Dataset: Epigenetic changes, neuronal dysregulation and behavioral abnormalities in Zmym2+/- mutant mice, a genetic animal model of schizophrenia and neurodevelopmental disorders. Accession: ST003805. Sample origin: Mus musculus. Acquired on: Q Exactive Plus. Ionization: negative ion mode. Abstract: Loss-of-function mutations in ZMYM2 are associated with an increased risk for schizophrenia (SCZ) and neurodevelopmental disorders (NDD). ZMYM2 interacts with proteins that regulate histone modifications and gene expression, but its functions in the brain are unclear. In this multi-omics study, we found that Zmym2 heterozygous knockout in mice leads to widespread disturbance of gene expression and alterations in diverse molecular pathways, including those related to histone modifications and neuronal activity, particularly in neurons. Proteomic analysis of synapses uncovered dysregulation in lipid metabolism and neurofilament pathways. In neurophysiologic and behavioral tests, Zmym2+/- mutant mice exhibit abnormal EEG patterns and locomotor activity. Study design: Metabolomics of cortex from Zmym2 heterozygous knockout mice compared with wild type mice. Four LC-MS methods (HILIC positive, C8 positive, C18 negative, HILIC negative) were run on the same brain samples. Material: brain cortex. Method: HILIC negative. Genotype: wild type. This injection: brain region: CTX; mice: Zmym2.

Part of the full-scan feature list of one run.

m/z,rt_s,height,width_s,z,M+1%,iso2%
96.960,488,1.3e5,2,-,-,-
341.040,489,4.5e5,4,1,11,-
73.030,489,3.2e5,3,1,5,-
130.087,489,2.1e5,5,-,-,-
123.991,489,1.5e5,2,-,-,-
121.030,489,2.3e5,1,-,-,-
76.970,490,1.1e6,3,-,-,-
96.009,490,3.5e5,2,-,-,-
122.976,490,5.1e5,1,-,-,-
121.030,490,2.4e5,12,-,-,-
76.970,491,1.2e6,1,-,-,-
122.976,491,5.9e5,3,-,-,-
94.981,492,1.5e6,5,-,-,-
89.024,492,1.1e6,2,-,-,-
272.883,492,2.2e5,16,-,-,-
271.057,492,1.4e5,6,-,-,-
173.958,492,1.0e6,9,-,-,-
194.906,492,8.6e5,18,-,-,-
76.970,493,1.4e6,4,-,-,-
73.030,493,2.9e5,4,-,-,-
89.024,494,1.1e6,2,-,-,-
155.947,494,8.8e5,11,-,-,-
116.929,494,5.7e5,12,-,-,-
123.992,494,1.3e5,7,-,-,-
124.999,494,1.3e5,10,-,-,-
122.976,494,5.3e5,2,-,-,-
99.009,494,1.3e5,4,-,-,-
94.981,495,1.4e6,5,-,-,-
76.970,495,1.3e6,1,-,-,-
122.976,496,5.2e5,2,-,-,-
156.991,496,8.2e5,6,-,-,-
99.009,496,1.2e5,1,-,-,-
73.030,497,3.2e5,2,-,-,-
89.024,497,1.2e6,4,-,-,-
112.052,497,3.7e5,5,-,-,-
122.976,498,5.2e5,2,-,-,-
173.958,498,1.1e6,4,-,-,-
73.030,498,3.0e5,4,-,-,-
142.999,499,1.5e5,38,-,-,-
130.087,500,1.9e5,9,-,-,-
136.937,500,1.2e5,4,-,-,-
156.991,500,7.6e5,25,-,-,-
122.976,501,5.7e5,3,1,4,-
105.019,501,1.3e5,95,-,-,-
173.958,501,1.2e6,3,-,-,-
270.935,501,2.0e5,42,-,-,-
155.947,502,9.5e5,1,-,-,-
122.976,502,5.5e5,2,-,-,-
73.030,502,3.0e5,1,-,-,-
99.009,502,1.4e5,3,-,-,-
112.052,503,3.6e5,3,-,-,-
136.937,503,1.2e5,2,-,-,-
96.960,503,1.2e5,2,-,-,-
121.030,503,1.8e5,6,-,-,-
123.992,504,1.3e5,5,-,-,-
141.017,504,5.8e5,7,-,-,-
353.005,504,4.6e5,5,1,9,4
94.981,504,1.4e6,5,-,-,-
76.970,504,1.3e6,8,-,-,-
96.960,504,1.3e5,1,-,-,-
89.024,504,1.3e6,8,-,-,-
73.030,505,3.1e5,6,-,-,-
141.017,505,5.7e5,2,-,-,-
112.052,506,3.7e5,7,-,-,-
155.947,506,1.0e6,5,-,-,-
141.017,506,5.7e5,2,-,-,-
136.937,507,1.3e5,2,-,-,-
89.024,507,1.2e6,2,-,-,-
96.976,507,2.0e5,6,-,-,-
123.992,508,1.2e5,6,-,-,-
94.981,508,1.4e6,6,-,-,-
76.970,508,1.4e6,9,-,-,-
136.937,508,1.3e5,3,-,-,-
122.976,509,5.6e5,4,-,-,-
130.087,509,2.0e5,9,-,-,-
121.030,509,2.0e5,4,-,-,-
73.030,509,2.8e5,2,-,-,-
76.970,509,1.2e6,2,-,-,-
347.041,509,2.0e5,6,-,-,-
96.970,510,1.1e6,4,-,-,-
205.036,510,8.3e5,5,1,7,2
141.017,510,5.3e5,4,-,-,-
187.025,510,1.3e5,5,1,10,-
145.014,511,1.2e5,5,-,-,-
94.981,513,1.2e6,1,-,-,-
78.959,514,1.4e6,2,-,-,-
136.937,514,1.7e5,7,-,-,-
96.970,514,9.5e5,5,-,-,-
122.976,514,5.4e5,1,-,-,-
130.087,514,1.8e5,4,-,-,-
96.960,515,1.4e5,4,-,-,-
173.958,515,1.4e6,15,-,-,-
141.017,515,5.7e5,1,-,-,-
168.963,515,1.6e5,103,-,-,-
94.981,515,1.4e6,3,-,-,-
155.947,515,1.1e6,4,-,-,-
96.976,515,2.1e5,6,-,-,-
94.981,516,1.2e6,1,-,-,-
96.976,516,2.0e5,3,-,-,-
175.025,517,1.9e5,5,-,-,-
121.030,517,1.8e5,7,-,-,-
78.959,517,1.2e6,2,-,-,-
157.014,517,2.4e5,5,1,11,-
96.960,517,1.2e5,3,-,-,-
94.981,518,1.3e6,1,-,-,-
122.976,518,5.4e5,2,-,-,-
130.087,518,1.9e5,3,-,-,-
129.019,518,1.9e5,2,-,-,-
96.970,519,7.3e5,4,-,-,-
89.024,519,1.3e6,12,-,-,-
122.976,519,4.9e5,4,-,-,-
121.030,519,1.6e5,4,-,-,-
78.959,520,1.1e6,2,-,-,-
87.009,520,9.0e5,2,1,3,-
85.030,520,5.3e5,2,-,-,-
141.017,521,5.3e5,23,-,-,-
94.981,521,1.4e6,6,-,-,-
89.024,521,1.3e6,1,-,-,-
125.024,521,1.6e5,3,-,-,-
191.011,522,1.9e5,2,-,-,-
121.030,523,1.6e5,4,-,-,-
96.970,523,6.7e5,10,-,-,-
96.960,523,1.4e5,8,-,-,-
76.970,523,1.4e6,5,-,-,-
191.010,523,3.6e5,4,-,-,-
125.024,523,2.3e5,2,-,-,-
190.764,523,1.8e5,3,-,-,-
191.006,523,1.3e5,3,-,-,-
218.007,523,1.2e5,176,1,16,-
78.959,524,9.3e5,1,-,-,-
136.937,524,2.2e5,8,-,-,-
217.003,525,1.5e6,244,-,-,-
78.959,525,1.0e6,2,-,-,-
125.024,525,3.3e5,2,-,-,-
154.999,525,5.5e5,6,-,-,-
147.030,525,8.5e5,5,1,7,-
205.036,525,5.1e5,7,1,9,-
294.994,525,1.5e5,4,-,-,-
190.763,526,2.9e5,4,-,-,-
130.999,526,2.8e5,5,-,-,-
191.275,526,2.3e5,3,-,-,-
228.976,526,1.8e5,5,-,-,-
101.024,526,1.4e5,12,-,-,-
174.993,526,1.2e5,175,-,-,-
121.030,526,1.6e5,1,-,-,-
130.087,527,2.1e5,20,-,-,-
111.013,528,1.4e5,4,-,-,-
76.970,528,1.5e6,3,-,-,-
78.959,529,9.7e5,4,-,-,-
73.030,529,3.1e5,18,-,-,-
96.976,529,2.1e5,10,-,-,-
155.947,529,1.2e6,15,-,-,-
121.030,529,1.5e5,4,-,-,-
136.937,529,1.6e5,3,-,-,-
226.987,530,3.6e5,5,1,8,-
122.976,530,4.5e5,3,-,-,-
76.970,531,1.4e6,4,-,-,-
73.030,531,3.3e5,1,1,6,-
117.019,531,3.3e5,16,-,-,-
96.960,531,1.3e5,2,-,-,-
156.944,532,7.7e5,42,-,-,-
122.976,532,5.5e5,3,-,-,-
73.030,532,3.5e5,6,-,-,-
96.977,532,1.8e5,2,-,-,-
96.970,532,5.1e5,3,-,-,-
94.981,533,1.4e6,2,-,-,-
89.024,533,1.3e6,17,-,-,-
155.947,533,1.2e6,2,-,-,-
129.019,533,7.8e5,1,-,-,-
112.052,533,4.2e5,30,-,-,-
122.976,534,5.0e5,3,-,-,-
85.030,534,1.2e6,3,-,-,-
129.019,534,1.1e6,1,-,-,-
455.233,534,1.3e5,6,2,70,-
94.981,535,1.4e6,3,-,-,-
119.017,535,1.3e5,157,-,-,-
155.947,535,1.2e6,3,-,-,-
80.965,535,2.2e5,2,-,-,-
136.937,535,1.5e5,3,-,-,-
96.960,536,1.3e5,6,-,-,-
152.987,536,8.6e5,2,-,-,-
80.965,536,3.0e5,1,-,-,-
152.987,537,1.4e6,1,-,-,-
80.965,537,4.5e5,1,-,-,-
76.970,537,1.4e6,2,-,-,-
122.976,538,4.7e5,1,-,-,-
94.981,538,1.3e6,3,-,-,-
155.947,538,1.3e6,4,-,-,-
73.030,538,2.8e5,2,-,-,-
80.965,538,5.5e5,1,-,-,-
136.937,539,1.5e5,4,-,-,-
130.087,539,1.9e5,2,-,-,-
122.976,540,5.3e5,2,-,-,-
80.965,540,4.1e5,2,-,-,-
76.970,541,1.4e6,10,-,-,-
122.976,541,5.4e5,2,-,-,-
96.976,541,1.9e5,1,-,-,-
111.009,542,4.8e5,2,-,-,-
78.959,542,6.8e5,2,-,-,-
122.976,542,5.3e5,1,-,-,-
112.052,542,4.2e5,38,-,-,-
80.965,542,1.5e5,5,-,-,-
155.947,543,1.3e6,3,-,-,-
96.976,543,1.8e5,2,-,-,-
130.087,543,1.9e5,6,-,-,-
96.960,543,1.5e5,6,-,-,-
96.976,544,1.9e5,1,-,-,-
89.024,544,1.3e6,11,-,-,-
94.981,545,1.4e6,2,-,-,-
155.947,545,1.3e6,3,-,-,-
141.017,545,5.1e5,10,-,-,-
122.976,545,5.9e5,3,-,-,-
121.030,546,1.6e5,8,-,-,-
172.950,546,1.3e5,7,-,-,-
172.951,546,1.2e5,5,-,-,-
78.959,546,6.2e5,5,-,-,-
136.937,546,1.8e5,6,-,-,-
94.981,546,1.4e6,1,-,-,-
96.976,547,2.0e5,3,-,-,-
122.976,548,5.2e5,2,-,-,-
94.981,548,1.5e6,2,-,-,-
76.970,548,1.4e6,4,-,-,-
136.937,548,1.6e5,1,-,-,-
155.947,548,1.3e6,4,-,-,-
73.030,548,3.2e5,2,-,-,-
130.087,548,1.7e5,1,-,-,-
121.030,548,1.6e5,4,-,-,-
133.014,549,1.3e5,64,-,-,-
78.959,549,5.5e5,2,-,-,-
136.937,549,1.6e5,1,-,-,-
130.087,550,1.8e5,3,-,-,-
122.976,551,5.8e5,2,-,-,-
96.960,551,1.5e5,7,-,-,-
172.951,551,1.4e5,6,-,-,-
155.947,551,1.3e6,2,-,-,-
78.959,551,5.3e5,3,-,-,-
121.030,551,1.5e5,2,-,-,-
89.024,552,1.2e6,3,-,-,-
136.937,552,1.7e5,6,-,-,-
73.030,552,2.9e5,7,-,-,-
78.959,553,4.8e5,1,-,-,-
121.030,553,1.4e5,2,-,-,-
141.017,554,4.7e5,5,-,-,-
76.970,554,1.4e6,4,-,-,-
89.024,554,1.3e6,2,-,-,-
130.087,554,2.0e5,7,1,9,-
96.960,554,1.4e5,3,-,-,-
155.947,555,1.4e6,3,-,-,-
122.976,555,6.0e5,2,-,-,-
172.966,555,1.3e5,5,-,-,-
96.960,555,1.5e5,1,-,-,-
172.951,555,1.2e5,8,-,-,-
94.981,556,1.5e6,4,-,-,-
78.959,556,4.9e5,2,-,-,-
96.960,557,1.4e5,2,-,-,-
122.976,557,5.6e5,2,-,-,-
172.950,557,1.3e5,8,-,-,-
155.947,558,1.3e6,1,-,-,-
76.970,559,1.3e6,3,-,-,-
121.030,559,1.6e5,16,-,-,-
73.029,559,3.0e5,3,-,-,-
78.959,560,4.7e5,5,-,-,-
136.937,560,1.6e5,2,-,-,-
96.960,560,1.8e5,3,-,-,-
130.087,561,2.1e5,3,-,-,-
155.947,561,1.4e6,3,-,-,-
94.981,561,1.4e6,2,-,-,-
76.970,561,1.2e6,2,-,-,-
96.960,562,1.6e5,3,-,-,-
89.024,562,1.3e6,7,-,-,-
96.976,562,1.9e5,1,-,-,-
94.981,562,1.5e6,3,-,-,-
76.970,562,1.4e6,4,-,-,-
141.017,563,4.7e5,7,-,-,-
201.026,563,2.1e5,242,-,-,-
136.937,563,1.7e5,2,-,-,-
130.087,564,1.7e5,4,-,-,-
172.966,564,1.2e5,10,-,-,-
156.944,565,9.4e5,1,-,-,-
78.959,565,4.5e5,2,-,-,-
155.947,565,1.5e6,2,-,-,-
122.976,565,6.0e5,2,-,-,-
140.986,565,1.2e5,5,-,-,-
78.959,566,4.4e5,2,-,-,-
136.937,566,1.8e5,3,-,-,-
172.950,566,1.5e5,6,-,-,-
96.976,566,1.9e5,9,-,-,-
136.937,568,1.7e5,1,-,-,-
96.960,568,1.9e5,7,-,-,-
122.976,568,5.8e5,2,-,-,-
136.937,568,1.8e5,2,-,-,-
155.947,569,1.5e6,4,-,-,-
78.959,569,4.2e5,5,-,-,-
140.986,569,1.3e5,3,-,-,-
130.087,570,1.9e5,5,-,-,-
96.976,570,1.7e5,1,-,-,-
76.970,570,1.5e6,1,-,-,-
76.970,571,1.3e6,2,-,-,-
89.024,571,1.3e6,5,-,-,-
172.951,571,1.3e5,9,-,-,-
96.976,572,1.7e5,2,-,-,-
73.030,572,2.9e5,12,-,-,-
78.959,572,4.0e5,2,-,-,-
136.937,572,1.9e5,5,-,-,-
186.974,573,3.1e5,136,-,-,-
155.947,573,1.5e6,5,-,-,-
76.970,573,1.4e6,2,-,-,-
122.976,574,5.3e5,1,-,-,-
172.966,574,1.4e5,9,-,-,-
141.017,574,4.1e5,8,-,-,-
73.029,574,2.9e5,2,-,-,-
78.959,575,3.7e5,4,-,-,-
121.030,575,1.6e5,9,-,-,-
130.087,575,1.8e5,5,-,-,-
96.960,576,2.0e5,3,-,-,-
96.976,576,2.1e5,5,-,-,-
94.981,576,1.4e6,1,-,-,-
73.029,577,2.7e5,1,-,-,-
122.976,577,5.4e5,3,-,-,-
96.960,577,1.9e5,2,-,-,-
73.029,577,2.7e5,2,-,-,-
76.970,578,1.3e6,4,-,-,-
130.087,578,2.0e5,5,-,-,-
78.959,578,3.7e5,2,-,-,-
96.976,579,1.8e5,3,-,-,-
286.057,580,1.8e5,5,-,-,-
122.976,580,5.8e5,3,-,-,-
73.029,581,2.8e5,2,-,-,-
96.960,581,2.1e5,4,-,-,-
76.970,581,1.3e6,3,-,-,-
89.024,581,1.2e6,5,-,-,-
399.011,581,3.1e5,5,-,-,-
78.959,582,3.9e5,4,-,-,-
76.970,582,1.2e6,1,-,-,-
122.976,583,5.8e5,2,1,5,-
306.077,583,2.0e5,132,-,-,-
172.950,583,1.5e5,7,-,-,-
369.000,584,3.1e5,6,-,-,-
172.951,584,1.3e5,4,-,-,-
172.966,584,1.5e5,12,-,-,-
180.981,584,4.2e5,58,-,-,-
76.970,585,1.4e6,5,-,-,-
96.970,585,3.9e5,14,-,-,-
96.960,585,2.0e5,2,-,-,-
140.986,585,1.6e5,17,-,-,-
121.030,585,1.4e5,21,-,-,-
96.976,585,1.9e5,4,-,-,-
89.024,585,1.4e6,2,-,-,-
130.087,585,1.9e5,3,-,-,-
172.951,586,1.3e5,4,-,-,-
88.988,586,3.1e5,10,-,-,-
110.025,587,1.5e5,3,-,-,-
130.087,587,1.8e5,3,-,-,-
96.970,587,3.8e5,3,-,-,-
240.052,588,1.3e6,4,1,12,2
320.063,588,7.9e5,5,1,14,-
110.025,588,1.6e5,2,1,10,-
76.970,588,1.4e6,1,-,-,-
96.960,588,2.2e5,2,-,-,-
360.971,588,1.9e5,5,-,-,-
376.945,588,1.7e5,6,1,7,-
136.937,588,2.0e5,16,-,-,-
96.976,588,1.8e5,4,-,-,-
172.952,588,1.3e5,4,-,-,-
78.959,588,3.9e5,4,-,-,-
89.024,589,1.5e6,8,-,-,-
94.981,590,1.5e6,3,-,-,-
96.960,590,2.3e5,3,-,-,-
76.970,590,1.4e6,3,-,-,-
140.986,590,1.6e5,7,-,-,-
130.087,590,1.7e5,5,-,-,-
122.976,591,6.2e5,4,-,-,-
172.951,591,1.6e5,8,-,-,-
78.959,592,3.7e5,4,-,-,-
73.030,592,2.7e5,3,-,-,-
96.960,593,2.3e5,4,-,-,-
76.970,593,1.3e6,2,-,-,-
94.981,594,1.5e6,1,-,-,-
96.976,594,1.8e5,4,-,-,-
122.976,594,5.3e5,2,-,-,-
130.087,595,1.8e5,2,-,-,-
141.017,595,3.8e5,13,-,-,-
94.981,595,1.4e6,1,-,-,-
172.950,596,1.6e5,7,-,-,-
172.951,596,1.3e5,7,-,-,-
140.986,597,1.5e5,4,-,-,-
89.024,597,1.3e6,2,-,-,-
78.959,597,3.0e5,2,-,-,-
96.960,597,1.9e5,1,-,-,-
76.970,597,1.4e6,4,-,-,-
96.976,597,1.7e5,2,-,-,-
130.087,598,1.9e5,4,-,-,-
172.966,598,1.4e5,12,-,-,-
89.024,599,1.2e6,2,-,-,-
96.970,599,2.3e5,2,-,-,-
122.976,599,5.4e5,5,-,-,-
96.977,599,1.5e5,2,-,-,-
112.052,600,3.9e5,142,-,-,-
78.959,600,3.0e5,11,-,-,-
76.970,601,1.4e6,2,-,-,-
